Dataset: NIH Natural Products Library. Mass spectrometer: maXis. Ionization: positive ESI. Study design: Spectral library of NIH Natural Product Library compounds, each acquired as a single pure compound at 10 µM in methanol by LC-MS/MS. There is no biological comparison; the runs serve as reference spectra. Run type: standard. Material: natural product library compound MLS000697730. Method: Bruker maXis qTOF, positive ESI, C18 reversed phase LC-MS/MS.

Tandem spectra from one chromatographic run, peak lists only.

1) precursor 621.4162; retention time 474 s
**++++ (>70%)** 621.4212
**++ (10-30%)** 619.4240	235.1412	293.1401	527.0773	479.7456	541.3979	135.1110	311.2930	117.0880	163.0694	310.3315	336.8162	347.7968	617.3707	618.4708	253.9717	322.9177	226.9578	274.1400	353.8060	384.7450	540.3610	184.8848	411.1487	483.7690	596.4315	618.3321

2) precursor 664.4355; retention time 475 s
**++++ (>70%)** 664.4363
**+++ (30-70%)** 311.2937
**++ (10-30%)** 661.4647	283.2650	184.8918	226.9458	662.4654	339.3778	129.9936	269.8661	662.4988	127.0362	133.0850	479.2486	289.2003	335.1889	285.2672
**+ (<10%)** 158.9603	370.1905	621.3843	312.7312	515.7969	120.9902	390.2574	628.4095	662.3595	222.2271	257.1470

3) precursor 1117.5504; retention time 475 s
**++++ (>70%)** 471.1050
**+++ (30-70%)** 473.1010	172.1156
**++ (10-30%)** 472.1083	474.1058	286.0303	116.0525	475.0981	173.1188
**+ (<10%)** 128.1453	174.1106	321.8669	377.1253	226.9578	393.7291	395.1389	148.0356	275.0997	564.3703	208.0814	208.8055	154.9855	476.0992	96.1038	250.0474	313.1141	238.9101	397.1647

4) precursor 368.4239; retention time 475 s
**++++ (>70%)** 368.4254
**++ (10-30%)** 197.9271	325.3256	347.0324	323.8661	341.1585	206.8372	313.1604	184.8932
**+ (<10%)** 190.8374	298.1364	342.1481	304.1218	230.7667	105.0725	229.8816

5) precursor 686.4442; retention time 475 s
**++++ (>70%)** 144.0764	195.0979	232.1475	683.4792	388.8432	413.2700	197.9691	118.1197	661.7297	283.2639	468.3142	618.3391	682.4302	684.4407	381.3015	415.7703
**+++ (30-70%)** 107.9659	285.8592	300.1536	605.0462	243.1154	345.2587	507.2935	324.9810	625.4046	628.3497	647.3906	226.9516

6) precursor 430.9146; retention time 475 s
**++++ (>70%)** 311.2956
**+++ (30-70%)** 312.3000	99.8807	158.9578
**++ (10-30%)** 342.2144	429.3491	271.0805	184.8769	427.2648	287.1326	244.2557	417.2163	365.0996	226.9608	200.8640	203.0108
**+ (<10%)** 364.2065

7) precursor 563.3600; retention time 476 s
**++++ (>70%)** 179.0680	226.9494
**+++ (30-70%)** 561.3865	158.9578	197.0830	560.3924	105.0765	175.0784	151.0751	282.2771	257.0927	380.3188	205.0777	215.1165	121.0624	121.1084	133.0640	309.2000	391.2051	123.0899	184.8826	318.1321	183.0978	273.0995	392.2219
**++ (10-30%)** 198.0867	243.2116	284.8169

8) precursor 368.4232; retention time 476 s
**++++ (>70%)** 368.4220
**++ (10-30%)** 283.2538	366.0929	301.1440	298.2222	305.1570	324.3391
**+ (<10%)** 126.0935	163.0414	341.3276	261.9406	325.3327	249.0444	167.0532	225.8108	341.1768

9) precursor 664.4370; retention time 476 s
**++++ (>70%)** 664.4365
**+++ (30-70%)** 661.3380
**++ (10-30%)** 184.8892	121.1588	541.4049	661.4733	662.3649	221.1366	311.2883	320.1552	346.8026	436.3720	350.2098	358.2749	209.1105	358.1393	661.5453	295.0924	383.1420	538.2901	597.4135	158.9578	415.1820	481.9975	256.9109	362.9199	226.9501	433.2841

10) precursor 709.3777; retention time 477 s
**++++ (>70%)** 707.4509	158.9628	200.8556	184.8863	709.3827	468.3745	243.9509	706.3806	421.2385	128.9547	622.3025
**+++ (30-70%)** 294.9352	371.1771	469.2191	670.6425	282.9524	477.3072	586.4456	672.3857	206.0793	453.3222	155.0747	370.7881	533.3696	514.7939	705.4835	707.4648	242.1512

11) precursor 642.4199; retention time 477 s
**++++ (>70%)** 642.4204
**+++ (30-70%)** 283.2594
**++ (10-30%)** 639.3962	477.3135	284.2697
**+ (<10%)** 278.1452	340.3575	158.9678	639.0881	233.1250	129.9851	423.2220	362.9142	429.2707	167.0918	325.3112	639.5297	269.2191	285.8145	389.1729	600.4773	223.1419	555.4879	598.8981	260.1302	321.1389	142.9462	178.2051

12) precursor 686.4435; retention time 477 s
**++++ (>70%)** 686.4476
**++ (10-30%)** 650.8945	287.1967	343.2498	497.3815	642.9468	226.9518	407.2472	186.8850	683.4524	552.3120	439.8631	544.3981	212.1290	496.2768	557.4457	328.2543	373.0797	402.0983	579.4297	684.4106	265.9619	644.3489	684.5167	240.9726	322.8854	632.4324	287.1528

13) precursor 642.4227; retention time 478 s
**++++ (>70%)** 642.4216
**++ (10-30%)** 283.2647	472.2678	431.6947	560.4196	606.8785
**+ (<10%)** 227.1347	255.2320	284.2562	132.0927	184.8865	362.9275	371.1523	226.9607	584.4095	639.3736	495.2797	616.9172	280.1604	291.1498	311.2925	421.2548	466.1845	160.9767	375.2009	558.4001	300.1295	443.2047

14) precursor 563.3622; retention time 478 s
**++++ (>70%)** 158.9653	561.3903	279.0854	226.9503
**+++ (30-70%)** 184.8877	560.3890	197.0812	386.3511	95.0822	133.0597	181.0816	153.0982	180.0645	294.8839	271.2509	451.2316	504.3484	230.9209	239.0820	378.8259	439.8255	193.0903	281.2041	546.8947	142.9343	179.0712	281.2953	449.2590

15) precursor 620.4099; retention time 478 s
**++++ (>70%)** 620.4066
**+ (<10%)** 618.3361	446.9123	350.2247	219.1285	617.3331	250.1701	497.3859	229.1097	541.3930	602.3760	133.0850	218.1015	402.3018	184.8877	242.9726	265.9600	270.9789	284.8028	618.8665	133.0460	201.1208	340.3664	569.3506	618.4719	490.1901	309.3224	578.3666

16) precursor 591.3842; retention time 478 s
**++++ (>70%)** 591.3926
**+++ (30-70%)** 553.8988	349.1788	282.2698	297.2366	589.4363	385.1799	586.8361
**++ (10-30%)** 263.1952	158.9578	229.0856	252.8794	320.8683	479.1614	515.3969	238.9254	521.0991	415.3685	226.9427	270.8642	437.1040	503.4098	525.2909	218.7810	219.0136	394.2980	588.4138	188.0264

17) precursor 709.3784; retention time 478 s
**++++ (>70%)** 371.1611	709.3841
**+++ (30-70%)** 642.4321	199.0010	655.3248	705.4885	707.3740	167.0918	561.3481	199.0487	158.9618	168.9494	265.0778	150.9754	637.4877	337.2070	219.0902	463.2883	594.5661	133.1034	269.8693	643.4313	216.9302	243.9385	374.2955	420.1974	586.4119	188.9996

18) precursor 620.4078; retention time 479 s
**++++ (>70%)** 620.4079
**+ (<10%)** 363.0073	618.3439	618.4633	144.0711	248.0968	133.0828	371.1831	500.4849	617.5821	309.3296	333.1962	618.3778	567.3296	239.0856	308.1825	618.8915	184.8851	240.9604	329.2435	465.2055	136.1123	311.2930	485.3770	488.3545	276.1837	292.0472	336.2320

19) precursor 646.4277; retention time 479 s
**++++ (>70%)** 646.4302
**+++ (30-70%)** 586.4130	643.4207
**++ (10-30%)** 262.1499	414.2594	441.2958	644.4066	474.2878	642.9277	223.0957	291.1262	643.8985	189.1329	205.0920	481.6744	197.0824	109.0595	305.1731	256.1268	298.1743	235.1454	274.0972	374.1879	385.1902	642.4125	317.1496	366.3063	147.1192

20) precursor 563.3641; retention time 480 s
**++++ (>70%)** 561.4017
**+++ (30-70%)** 305.1710	236.1279	254.1323	208.1376	448.2787
**++ (10-30%)** 198.9870	197.1020	552.5555	560.3895	153.0899	179.0697	560.2738	191.1015	219.1286	164.1157	559.7086	255.1463	393.2441	451.2695	503.3492	190.1292	197.0812	505.3589	545.3276	559.0543	561.8531	147.1072

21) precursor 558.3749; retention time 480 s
**++++ (>70%)** 500.3716
**+++ (30-70%)** 236.1272	558.3757	305.1728	388.2438	446.2607	443.3264	202.8351	139.0797
**++ (10-30%)** 190.1235	311.2895	276.7927	415.1700	304.1635	252.1240	107.0534	294.1804	284.8506	555.6641	191.1098	311.1596	335.0943	555.4319	436.2766	180.1393	334.1320	254.1327	306.1683

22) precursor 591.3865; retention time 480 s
**++++ (>70%)** 591.3875
**+++ (30-70%)** 479.2703	589.4009	589.4397	535.3252	573.6331	280.3238
**++ (10-30%)** 433.3424	488.3062	182.9606	589.4803	477.3118	237.1507	309.3121	311.3176	478.2994	589.5396	475.2876	555.3896	588.4099	133.0851	164.9224	419.2231	465.3643	469.8447	219.1316	310.3000	362.1622

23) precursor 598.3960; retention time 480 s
**++++ (>70%)** 598.3975
**++ (10-30%)** 329.2485
**+ (<10%)** 365.2357	506.3572	578.7068	109.0449	596.3886	180.0993	200.0948	366.2225	283.2472	596.5252	596.8885	184.8862	221.1337	509.4567	311.2860	595.3761	412.2325	459.9104	552.3517	297.0858	427.3020	295.2738	311.3106	485.3595	186.0806	516.4437

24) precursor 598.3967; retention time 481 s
**++++ (>70%)** 598.3976
**+ (<10%)** 312.2984	313.2805	197.0044	243.1654	282.0328	365.2380	367.2405	323.7411	386.2421	583.6494	261.1106	273.1460	373.3109	596.4028	233.0858	527.3703	199.0967	329.9879	412.2169	429.2795	432.3903	185.0071	517.3265	133.0806	405.2419	552.3511	148.9283

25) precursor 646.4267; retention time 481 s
**++++ (>70%)** 646.4350
**+++ (30-70%)** 642.9302	586.4158	298.1642	147.1166	278.1389	244.1373	474.2805	465.1672	262.1514	183.1169	100.0659	119.0823	234.1464	339.2610	442.3126	172.0970	315.2812	358.0532	107.9731	621.3851
**++ (10-30%)** 199.0939	291.1219	341.2361	643.4318	147.0735	164.0776	216.1481

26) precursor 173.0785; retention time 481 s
**++++ (>70%)** 159.0885
**+++ (30-70%)** 147.8711	154.0727	127.0521	158.1010	144.0789	160.0997	144.0622	137.0521	171.1011	155.0551	145.0757

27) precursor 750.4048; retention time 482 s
**++++ (>70%)** 709.3809
**+++ (30-70%)** 711.3810	710.3837
**++ (10-30%)** 693.3495	712.3816
**+ (<10%)** 694.3522	695.3444	653.3105	696.3486	487.1822	387.2065	654.3225	713.3854	631.4301	521.2234	677.3135

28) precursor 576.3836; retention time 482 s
**++++ (>70%)** 576.3854
**+ (<10%)** 184.8894	573.4294	370.2480	557.6856	177.1121	306.1523	389.1691	529.3920	566.9835	567.3437	574.2910	537.8701	371.1700	475.3092	211.1012	240.9541	269.8629	133.0827	376.0960	443.1336	503.4680	221.1366	406.4845	287.1461	372.1615	170.0507	425.2350

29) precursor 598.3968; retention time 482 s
**++++ (>70%)** 598.3999
**++ (10-30%)** 256.9141	558.6495	129.9897	283.2639	572.3038	555.3802	312.1117	354.1950	578.7593	156.9467	179.0697	595.3786	201.2451	570.6623	124.0812	155.0648	269.2485	396.2568	464.5231	596.4070	257.1311	305.1536	395.1799	445.2729	251.1660	255.2261	184.8905

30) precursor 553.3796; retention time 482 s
**++++ (>70%)** 553.3813
**++ (10-30%)** 550.6238	551.3568	280.1654	298.3515	551.6296	123.1143	147.1192	426.1754	190.1248	265.1622	517.1132	279.0755
**+ (<10%)** 107.9958	469.3529	149.0447	391.2608	296.3281	488.7592	550.3727	391.2903	236.1157	279.1619	312.3333	311.2896	551.4939	427.3143	551.2731

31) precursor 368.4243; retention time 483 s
**++++ (>70%)** 368.4238
**+ (<10%)** 107.0505	324.3269	353.2895	173.0303	225.0548	282.1395	282.2699	324.1098	326.2849	290.2676	366.4053	289.2275	325.3400	113.8479	350.1168	366.2948	144.0573

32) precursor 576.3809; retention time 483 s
**++++ (>70%)** 576.3857
**++ (10-30%)** 243.1196	573.4029	303.0085	263.1661	529.3779	345.2290	142.1240	221.1306
**+ (<10%)** 198.9644	371.1943	573.8758	190.9061	304.9691	371.1555	462.2349	574.4403	412.6915	135.0068	573.5469	574.4016	261.1455	425.3455	467.2809	521.3671	124.0900	128.9501	424.2994

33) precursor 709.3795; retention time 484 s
**++++ (>70%)** 707.4630	311.2954	554.3788	371.1812	707.1915	707.5023
**+++ (30-70%)** 282.0290	371.1582	480.6743	234.1958	352.7657	115.1085	324.1920	565.3398	376.7831	706.7100	260.1269	233.9096	298.9065	352.1865	284.8101	347.2659	709.3736	451.2226	227.8761	237.1964	329.1888	363.9063

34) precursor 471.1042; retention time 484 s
**++++ (>70%)** 116.0514	172.1143
**+++ (30-70%)** 362.2313	468.4604	283.9777	200.8668	172.1452	184.8874	469.3802	158.9703	467.8016	107.9711	214.0785	268.0341
**++ (10-30%)** 388.1526	469.3311	469.2491	135.0022	174.9124	185.8877	202.9001	216.1394	363.2346	134.0349	386.1827	210.1166	471.1006	370.3704

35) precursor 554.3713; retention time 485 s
**++++ (>70%)** 554.3705
**+++ (30-70%)** 391.2842
**++ (10-30%)** 552.3667	184.8886
**+ (<10%)** 551.0496	284.8000	206.1285	188.0677	269.1830	179.1042	155.0697	142.9771	305.0456	135.0947	358.1618	498.5938	266.1547	241.1919	552.7750	207.0375	236.1232	299.3506	551.3451

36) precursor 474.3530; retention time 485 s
**++++ (>70%)** 172.1097	474.3523	365.1980	173.1157
**+++ (30-70%)** 471.3273	116.0615	362.2173	128.1445	149.0155	166.0309	200.8640	156.0875	340.9084	213.1069	234.0344	338.0078	442.3627	252.8720	405.1811	145.9554	471.2986	135.0068	292.2545	171.0632	251.1027	108.0784	193.0405	261.1455

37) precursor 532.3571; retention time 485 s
**++++ (>70%)** 532.3583
**++ (10-30%)** 530.3766	123.1186	318.7926	256.9746	211.0981	472.9557	530.4438	224.8308	484.3949	495.2788	221.1335	362.3626	129.9919	198.1174	261.1294	484.3598	205.1232	218.0955	418.2657	501.3397
**+ (<10%)** 529.4337	170.8692	438.8200	125.9192	122.0960	168.8898	250.0599

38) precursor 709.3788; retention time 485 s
**++++ (>70%)** 707.4673	184.8877
**+++ (30-70%)** 661.4550	311.3174	707.3768	706.4550	216.9201	175.1231	158.9703	643.8957	705.4830	706.1757	298.2153	404.2362	487.1805	707.1545	298.1740	400.0414	477.3419	248.2064	270.8739	705.5526	219.0813	325.1926	282.2797	505.2154	705.5195	707.8056

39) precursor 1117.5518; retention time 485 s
**++++ (>70%)** 471.1046
**+++ (30-70%)** 473.1054	172.1158	472.1109
**++ (10-30%)** 474.1056	128.1408
**+ (<10%)** 268.0283	173.1181	116.0510	1115.7771	369.7860	158.9603	475.1048	336.1259	444.4037	289.1089	241.1270	288.0298	454.7725	129.1536	377.1316	583.1052	404.3242	226.9547	313.1180	385.4282	603.3630	270.3304

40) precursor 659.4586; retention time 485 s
**++++ (>70%)** 269.1508	144.0787	599.4274	657.4374	382.2891	487.3254	646.8333	184.8913	657.3438	109.0781	241.1517	375.1738	404.2482	543.4092
**+++ (30-70%)** 129.9851	169.0891	246.1442	374.1644	600.4374	139.1147	214.0668	353.3267	622.3768	162.9448	196.1362	252.8720	325.2213	331.0367

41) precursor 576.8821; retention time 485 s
**++++ (>70%)** 576.8892
**+++ (30-70%)** 551.3767	573.3879	574.3765	189.0379	492.3604	491.3849	343.1390	198.1567
**++ (10-30%)** 495.2972	574.8701	574.4084	519.6552	101.9681	129.9965	433.3752	554.4796	243.9353	282.2764	527.3009	284.2964	359.1267	211.0971	520.4494	252.8720	295.2256	471.2345	184.8944

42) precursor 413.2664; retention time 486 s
**++++ (>70%)** 189.0185	301.1400	413.2613
**+++ (30-70%)** 107.9668	302.1388	143.0009
**++ (10-30%)** 171.0047	367.1867	148.9767	115.1150	357.1908	295.2634	191.0217	303.1368	411.3100	132.0972	398.1926	170.0066	385.2291	243.0720	371.1600	275.1195	136.8214	369.2338	252.2111
**+ (<10%)** 171.7967	297.2778	301.2304

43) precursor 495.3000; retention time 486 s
**++++ (>70%)** 495.2969
**++ (10-30%)** 158.9678	493.3052	269.8007	156.1224	228.1257	492.4374	493.2266	357.1532
**+ (<10%)** 226.9550	126.1003	190.1314	241.0128	172.1177	336.7832	108.0764	426.9974	312.7836	136.0890	142.0576	278.1585	278.7962	395.3065	390.9065	270.3109	493.4167	285.0320	271.3230

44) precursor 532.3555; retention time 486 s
**++++ (>70%)** 495.3008
**+++ (30-70%)** 156.1379	144.0812	318.7998	268.8404	493.6687	176.0225	529.2682
**++ (10-30%)** 236.9820	140.1368	417.1431	461.2258	284.8203	455.3331	326.9754	320.1357	133.0896	195.8799	307.8156	530.4160	264.8575	343.2645	377.2277	242.8424	529.3976	530.3677	184.8878	212.2478

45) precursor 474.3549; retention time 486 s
**++++ (>70%)** 172.1145	474.3535	116.0531
**+++ (30-70%)** 413.2611	362.2206	190.0244	251.0744	303.1646	360.2102	306.1208	307.1342
**++ (10-30%)** 128.1476	267.2664	288.0439	286.0005	184.8932	472.2506	191.0051	471.3225	364.2292	171.0045	248.0905	407.2030	365.1833	219.0755	417.2976	293.8629	363.2158

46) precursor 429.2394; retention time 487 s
**++++ (>70%)** 311.2978
**+++ (30-70%)** 427.3034	197.0265	311.0928	427.3512	259.1328	371.1677	158.0182	312.3051	107.9688	151.9724	130.0669
**++ (10-30%)** 392.9436	262.1179

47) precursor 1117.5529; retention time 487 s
**++++ (>70%)** 471.1053
**+++ (30-70%)** 473.1039	172.1160	472.1082
**++ (10-30%)** 286.0344	475.1041	413.2588	474.1015	288.0319	116.0536	173.1154
**+ (<10%)** 377.1118	128.1456	285.8255	626.2709	117.0609	563.2644	301.1337	341.1144	1109.6205	473.1626	287.1225	329.2395	372.1883	289.1327	374.6576	930.6664	174.1079

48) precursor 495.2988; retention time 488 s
**++++ (>70%)** 495.2977
**+++ (30-70%)** 493.3073	184.8922	226.9518	493.3663	137.1079	266.0218	158.9604	379.2329	129.9966	413.2661	106.0828	276.0414	357.1382	425.2924
**++ (10-30%)** 409.1936	426.8084	242.8456	318.7928	486.8250	493.5362	232.8455	388.3137	276.7959	279.1021	192.0298	489.8995

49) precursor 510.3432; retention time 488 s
**++++ (>70%)** 510.3361
**+++ (30-70%)** 122.0962	130.1623	464.3558	122.0191	172.1178	398.1768	372.1731	471.4336
**++ (10-30%)** 158.9654	347.1252	481.2639	341.0814	413.2863	301.1421	314.9169	342.2661	451.2610	506.3661	286.0545	422.4814	176.8527	458.5241	255.1148	336.2174	122.0587	408.7791	172.8654

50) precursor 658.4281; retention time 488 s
**++++ (>70%)** 658.4304
**+++ (30-70%)** 598.4042	274.1391	174.1264
**++ (10-30%)** 599.4157	145.0639	228.1385	292.1552	546.2951	184.8949	229.1383	314.1309	538.3903	487.2929	147.0792	467.3113	201.1224	486.2855	617.8472	219.1408	345.2107	152.1000	183.1194	315.1289	230.1443	193.9238	576.4538	547.3037

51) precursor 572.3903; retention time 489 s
**++++ (>70%)** 512.3704	248.1302	572.3880	460.2689
**+++ (30-70%)** 513.3748	317.1711	202.1224	348.1473	288.1244	400.2472	266.1406
**++ (10-30%)** 220.1343	174.1277	230.1160	175.1136	269.2585	175.1344	221.1161	245.7232	371.1632	401.2547	163.0415	176.1098	569.2990	148.0502	147.1145	235.1505	157.1064
